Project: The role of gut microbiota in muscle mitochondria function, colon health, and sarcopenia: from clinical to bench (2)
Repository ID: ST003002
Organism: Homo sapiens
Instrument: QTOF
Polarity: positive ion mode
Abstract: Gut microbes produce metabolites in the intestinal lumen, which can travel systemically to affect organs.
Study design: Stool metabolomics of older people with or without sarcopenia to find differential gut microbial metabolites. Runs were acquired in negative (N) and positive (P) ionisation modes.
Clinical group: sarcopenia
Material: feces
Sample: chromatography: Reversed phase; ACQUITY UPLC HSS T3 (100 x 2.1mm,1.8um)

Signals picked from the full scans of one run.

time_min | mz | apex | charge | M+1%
3.61 | 262.180 | 9.3e2 | - | -
3.61 | 453.343 | 8.5e2 | - | -
3.61 | 248.090 | 6.8e2 | - | -
3.61 | 180.102 | 6.3e2 | - | -
3.61 | 294.206 | 5.6e2 | - | -
3.62 | 475.324 | 6.8e2 | - | -
3.62 | 226.108 | 5.1e2 | - | -
3.62 | 625.271 | 3.7e2 | - | -
3.63 | 547.330 | 8.7e2 | - | -
3.63 | 270.148 | 8.6e2 | - | -
3.63 | 338.196 | 3.9e2 | - | -
3.63 | 136.922 | 2.9e2 | - | -
3.64 | 578.336 | 6.2e2 | - | -
3.64 | 583.292 | 5.2e2 | - | -
3.65 | 360.228 | 3.9e2 | - | -
3.65 | 323.193 | 3.7e2 | - | -
3.65 | 344.217 | 7.4e2 | - | -
3.65 | 283.152 | 6.0e2 | - | -
3.65 | 600.369 | 4.7e2 | - | -
3.65 | 274.128 | 4.5e2 | - | -
3.65 | 357.182 | 4.3e2 | - | -
3.65 | 125.096 | 3.5e2 | - | -
3.65 | 622.351 | 3.1e2 | - | -
3.66 | 314.232 | 1.5e3 | - | -
3.66 | 325.174 | 1.0e3 | - | -
3.66 | 347.157 | 7.8e2 | - | -
3.66 | 182.081 | 5.8e2 | - | -
3.66 | 366.226 | 5.6e2 | - | -
3.66 | 164.071 | 5.0e2 | - | -
3.66 | 293.186 | 3.7e2 | - | -
3.66 | 280.190 | 3.6e2 | - | -
3.67 | 138.092 | 1.8e3 | - | -
3.67 | 210.110 | 1.1e3 | - | -
3.67 | 110.097 | 7.8e2 | - | -
3.67 | 104.993 | 5.2e2 | - | -
3.67 | 345.142 | 5.0e2 | - | -
3.68 | 95.085 | 5.5e2 | - | -
3.68 | 177.948 | 3.7e2 | - | -
3.68 | 159.992 | 3.3e2 | - | -
3.69 | 653.334 | 1.7e3 | 1 | 27
3.69 | 333.208 | 5.1e2 | - | -
3.69 | 309.130 | 4.3e2 | - | -
3.69 | 141.091 | 3.4e2 | - | -
3.69 | 70.981 | 2.6e2 | - | -
3.70 | 265.104 | 1.1e3 | - | -
3.70 | 225.111 | 1.0e3 | - | -
3.70 | 669.297 | 5.8e2 | - | -
3.70 | 336.216 | 5.2e2 | - | -
3.70 | 308.185 | 4.0e2 | - | -
3.70 | 283.114 | 3.3e2 | - | -
3.70 | 255.159 | 2.8e2 | - | -
3.70 | 295.114 | 2.6e2 | - | -
3.70 | 327.126 | 9.1e2 | - | -
3.70 | 179.107 | 6.6e2 | - | -
3.70 | 293.100 | 4.3e2 | - | -
3.70 | 347.201 | 3.7e2 | - | -
3.70 | 97.065 | 3.3e2 | - | -
3.70 | 125.026 | 3.0e2 | - | -
3.70 | 191.107 | 2.8e2 | - | -
3.70 | 243.122 | 2.6e2 | - | -
3.71 | 126.091 | 6.2e2 | - | -
3.72 | 287.175 | 2.6e2 | - | -
3.73 | 318.166 | 5.8e2 | - | -
3.74 | 174.113 | 1.4e3 | - | -
3.74 | 270.181 | 8.7e2 | - | -
3.74 | 100.076 | 4.0e2 | - | -
3.75 | 267.126 | 6.6e2 | - | -
3.75 | 207.100 | 5.8e2 | - | -
3.75 | 289.116 | 5.6e2 | - | -
3.75 | 323.190 | 4.2e2 | - | -
3.75 | 130.159 | 3.1e2 | - | -
3.75 | 237.110 | 8.1e2 | - | -
3.75 | 95.049 | 5.2e2 | - | -
3.75 | 265.142 | 5.1e2 | - | -
3.75 | 349.213 | 4.7e2 | - | -
3.75 | 339.179 | 4.3e2 | - | -
3.75 | 280.190 | 4.0e2 | - | -
3.75 | 93.070 | 3.5e2 | - | -
3.75 | 338.967 | 2.7e2 | - | -
3.76 | 295.151 | 8.6e2 | - | -
3.76 | 505.240 | 4.3e2 | - | -
3.77 | 300.217 | 1.7e3 | - | -
3.77 | 271.153 | 4.8e2 | - | -
3.77 | 279.161 | 3.1e2 | - | -
3.78 | 378.166 | 3.9e2 | - | -
3.78 | 81.033 | 3.8e2 | - | -
3.78 | 321.170 | 3.3e2 | - | -
3.79 | 251.176 | 1.8e3 | - | -
3.79 | 226.144 | 1.6e3 | - | -
3.79 | 697.359 | 1.3e3 | - | -
3.79 | 194.117 | 1.1e3 | - | -
3.79 | 223.132 | 9.4e2 | - | -
3.79 | 361.174 | 6.6e2 | - | -
3.79 | 260.140 | 4.7e2 | - | -
3.79 | 244.154 | 3.0e2 | - | -
3.79 | 151.075 | 3.0e2 | - | -
3.79 | 325.160 | 2.3e2 | - | -
3.80 | 266.137 | 8.4e2 | - | -
3.80 | 339.188 | 6.9e2 | - | -
3.80 | 249.111 | 5.8e2 | - | -
3.80 | 336.216 | 3.0e2 | - | -
3.80 | 195.121 | 2.9e2 | - | -
3.80 | 337.168 | 4.5e2 | - | -
3.81 | 267.121 | 7.0e2 | - | -
3.81 | 279.168 | 6.9e2 | - | -
3.82 | 340.178 | 9.7e2 | - | -
3.82 | 329.187 | 7.6e2 | - | -
3.82 | 337.700 | 7.4e2 | - | -
3.82 | 312.177 | 6.3e2 | - | -
3.82 | 199.095 | 3.0e2 | - | -
3.83 | 190.086 | 7.9e2 | - | -
3.83 | 177.948 | 3.6e2 | - | -
3.84 | 267.158 | 3.7e2 | - | -
3.85 | 275.186 | 3.9e2 | - | -
3.85 | 151.112 | 3.4e2 | - | -
3.85 | 111.044 | 3.2e2 | - | -
3.85 | 372.274 | 3.0e2 | - | -
3.85 | 509.271 | 7.1e2 | - | -
3.85 | 127.076 | 4.7e2 | - | -
3.85 | 109.101 | 4.5e2 | - | -
3.85 | 451.268 | 4.1e2 | - | -
3.86 | 265.190 | 4.4e2 | - | -
3.86 | 363.178 | 3.1e2 | - | -
3.87 | 741.385 | 1.2e3 | - | -
3.87 | 241.145 | 1.1e3 | - | -
3.87 | 279.120 | 8.3e2 | - | -
3.87 | 352.212 | 5.5e2 | - | -
3.87 | 172.133 | 4.8e2 | - | -
3.87 | 125.025 | 3.5e2 | - | -
3.87 | 141.040 | 3.1e2 | - | -
3.88 | 134.060 | 1.7e3 | - | -
3.88 | 291.125 | 1.0e3 | - | -
3.88 | 113.060 | 5.6e2 | - | -
3.88 | 214.144 | 5.2e2 | - | -
3.88 | 263.126 | 4.5e2 | - | -
3.88 | 211.096 | 4.5e2 | - | -
3.88 | 183.138 | 3.9e2 | - | -
3.88 | 497.394 | 3.7e2 | - | -
3.88 | 195.101 | 3.6e2 | - | -
3.88 | 253.104 | 3.4e2 | - | -
3.88 | 255.121 | 3.2e2 | - | -
3.88 | 193.085 | 3.0e2 | - | -
3.89 | 239.126 | 9.2e2 | - | -
3.89 | 221.116 | 8.6e2 | - | -
3.89 | 183.101 | 7.9e2 | - | -
3.89 | 232.028 | 7.8e2 | - | -
3.89 | 155.107 | 5.7e2 | - | -
3.89 | 350.232 | 5.6e2 | - | -
3.89 | 67.054 | 3.2e2 | - | -
3.89 | 273.063 | 6.7e2 | - | -
3.89 | 385.219 | 5.9e2 | - | -
3.89 | 378.228 | 4.0e2 | - | -
3.90 | 309.179 | 9.5e2 | - | -
3.90 | 188.164 | 7.1e2 | - | -
3.90 | 362.191 | 5.8e2 | - | -
3.90 | 259.202 | 5.0e2 | - | -
3.90 | 222.185 | 4.7e2 | - | -
3.90 | 307.164 | 4.6e2 | - | -
3.90 | 163.133 | 3.4e2 | - | -
3.91 | 224.126 | 1.7e3 | - | -
3.91 | 359.713 | 9.3e2 | - | -
3.91 | 717.364 | 8.3e2 | - | -
3.91 | 357.236 | 7.9e2 | - | -
3.91 | 166.087 | 5.0e2 | - | -
3.91 | 355.233 | 4.8e2 | - | -
3.91 | 284.197 | 4.6e2 | - | -
3.91 | 107.086 | 4.2e2 | - | -
3.91 | 321.169 | 3.9e2 | - | -
3.92 | 226.107 | 9.1e2 | - | -
3.92 | 348.723 | 4.3e2 | - | -
3.93 | 372.274 | 3.5e2 | - | -
3.93 | 151.075 | 2.6e2 | - | -
3.94 | 145.134 | 1.1e3 | - | -
3.94 | 85.065 | 4.3e2 | - | -
3.94 | 272.221 | 4.7e2 | - | -
3.94 | 365.194 | 2.5e2 | - | -
3.95 | 780.456 | 1.5e3 | 1 | 33
3.95 | 292.191 | 7.3e2 | - | -
3.95 | 81.070 | 6.8e2 | - | -
3.95 | 785.411 | 6.3e2 | - | -
3.95 | 399.245 | 4.9e2 | - | -
3.95 | 518.317 | 4.9e2 | - | -
3.95 | 401.725 | 4.0e2 | - | -
3.95 | 262.981 | 3.1e2 | - | -
3.96 | 323.185 | 4.8e2 | - | -
3.96 | 306.205 | 4.6e2 | - | -
3.96 | 121.101 | 2.9e2 | - | -
3.97 | 159.992 | 3.0e2 | - | -
3.97 | 271.154 | 2.7e2 | - | -
3.97 | 299.147 | 2.5e2 | - | -
3.98 | 380.243 | 9.1e2 | - | -
3.98 | 353.206 | 5.0e2 | - | -
3.98 | 125.096 | 4.4e2 | - | -
3.98 | 299.177 | 3.5e2 | - | -
3.99 | 266.175 | 1.5e3 | - | -
3.99 | 381.727 | 9.2e2 | - | -
3.99 | 379.248 | 8.9e2 | - | -
3.99 | 299.182 | 3.6e2 | - | -
3.99 | 745.416 | 1.6e3 | - | -
3.99 | 182.081 | 1.5e3 | - | -
